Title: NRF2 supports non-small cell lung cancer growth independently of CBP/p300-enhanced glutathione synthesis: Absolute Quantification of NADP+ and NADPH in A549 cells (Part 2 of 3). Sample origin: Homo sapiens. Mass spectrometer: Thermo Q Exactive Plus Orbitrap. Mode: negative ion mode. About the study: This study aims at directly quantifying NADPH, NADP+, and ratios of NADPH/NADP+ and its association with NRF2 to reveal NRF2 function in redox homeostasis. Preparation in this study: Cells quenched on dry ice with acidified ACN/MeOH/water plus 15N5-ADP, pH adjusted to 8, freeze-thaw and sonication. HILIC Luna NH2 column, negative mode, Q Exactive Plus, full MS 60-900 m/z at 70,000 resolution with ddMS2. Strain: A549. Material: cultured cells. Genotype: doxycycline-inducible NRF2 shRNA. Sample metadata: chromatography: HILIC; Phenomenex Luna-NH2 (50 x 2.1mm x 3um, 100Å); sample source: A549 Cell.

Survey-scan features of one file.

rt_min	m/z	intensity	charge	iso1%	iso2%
0.55	879.045	5.1e6	1	24	-
0.55	283.264	4.2e6	1	22	-
0.55	545.016	4.2e6	-	-	-
0.55	798.046	3.2e6	-	-	-
0.55	809.023	3.0e6	1	22	-
0.56	124.002	4.3e6	-	-	-
0.56	212.091	1.3e7	1	10	-
0.56	60.018	6.4e6	-	-	-
0.57	142.020	4.4e7	-	-	-
0.57	715.039	4.1e7	-	-	-
0.57	130.088	1.7e7	1	7	-
0.57	294.094	5.0e6	1	17	-
0.57	768.022	3.7e6	1	18	-
0.57	469.030	2.6e8	1	13	3
0.57	551.033	1.7e8	1	14	-
0.57	633.036	8.4e7	1	17	4
0.57	388.030	3.7e7	1	20	3
0.57	537.017	1.7e7	-	-	-
0.57	797.042	1.4e7	-	-	-
0.57	619.020	9.0e6	-	-	-
0.57	61.228	8.7e6	-	-	-
0.57	141.012	7.5e6	-	-	-
0.57	701.024	5.6e6	-	-	-
0.57	458.100	5.6e6	1	19	-
0.57	376.097	5.2e6	1	15	-
0.57	540.104	3.7e6	1	21	-
0.57	645.017	3.0e6	-	-	-
0.57	141.025	2.8e6	-	-	-
0.57	622.107	2.3e6	-	-	-
0.57	838.044	2.0e6	-	-	-
0.58	181.072	1.7e7	1	6	-
0.58	143.021	8.7e6	-	-	-
0.58	492.991	8.0e6	-	-	-
0.58	410.988	6.7e6	-	-	-
0.58	727.020	4.2e6	-	-	-
0.58	337.237	2.8e6	1	17	-
0.58	113.025	2.2e6	-	-	-
0.58	658.001	1.9e6	-	-	-
0.58	255.233	1.0e7	1	18	-
0.58	60.017	6.7e6	-	-	-
0.58	141.022	4.0e6	-	-	-
0.58	321.080	2.4e6	1	15	-
0.61	198.075	1.9e6	-	-	-
0.61	179.056	1.0e7	1	7	-
0.61	227.202	5.7e6	1	14	-
0.61	449.151	3.2e6	1	25	-
0.62	130.051	3.5e6	-	-	-
0.62	442.069	3.0e6	-	-	-
0.62	278.062	2.5e6	-	-	-
0.62	88.041	2.0e6	-	-	-
0.63	239.077	2.0e7	1	8	2
0.63	141.012	7.0e6	-	-	-
0.63	164.072	4.5e6	1	9	-
0.63	246.075	3.4e6	1	13	-
0.63	61.018	2.9e6	-	-	-
0.63	114.056	7.7e6	-	-	-
0.63	524.072	2.1e6	1	21	-
0.64	196.059	6.4e6	-	-	-
0.64	360.066	2.6e6	1	17	-
0.64	130.051	5.7e6	1	6	-
0.64	212.054	4.4e6	1	7	-
0.64	99.007	2.3e6	-	-	-
0.65	60.017	5.8e6	-	-	-
0.65	416.053	3.0e6	1	14	-
0.65	498.057	2.3e6	1	12	-
0.65	88.041	4.8e6	1	4	-
0.65	334.050	2.8e6	-	-	-
0.65	252.047	2.4e6	-	-	-
0.66	170.044	7.1e6	1	6	-
0.66	567.007	1.3e7	1	16	8
0.66	649.010	7.1e6	1	14	8
0.66	124.008	3.4e6	-	-	-
0.66	731.013	2.8e6	1	25	10
0.66	590.968	2.1e6	1	15	-
0.67	320.997	2.9e7	1	9	6
0.67	403.000	2.0e7	1	11	6
0.67	485.004	1.8e7	1	13	7
0.67	248.973	6.4e6	-	-	-
0.67	391.072	5.0e6	1	14	-
0.67	473.075	3.6e6	1	17	-
0.67	388.985	2.8e6	-	-	-
0.67	500.978	2.5e6	1	13	-
0.67	470.988	2.4e6	1	14	10
0.67	360.990	2.3e6	1	12	-
0.67	255.108	2.3e6	1	9	-
0.67	582.981	2.3e6	1	12	13
0.67	418.975	2.2e6	1	13	16
0.67	555.078	2.1e6	1	18	-
0.67	442.993	2.1e6	1	12	-
0.67	552.992	2.0e6	1	25	11
0.67	238.994	1.3e7	1	6	7
0.67	309.068	6.7e6	1	10	-
0.67	306.982	2.9e6	-	-	-
0.68	143.021	5.3e6	-	-	-
0.68	227.065	2.4e7	1	7	1
0.69	156.991	4.2e7	1	5	8
0.69	145.062	3.6e7	1	6	-
0.69	336.971	2.4e6	-	-	-
0.69	278.987	2.2e6	-	-	-
0.69	200.054	2.2e6	-	-	-
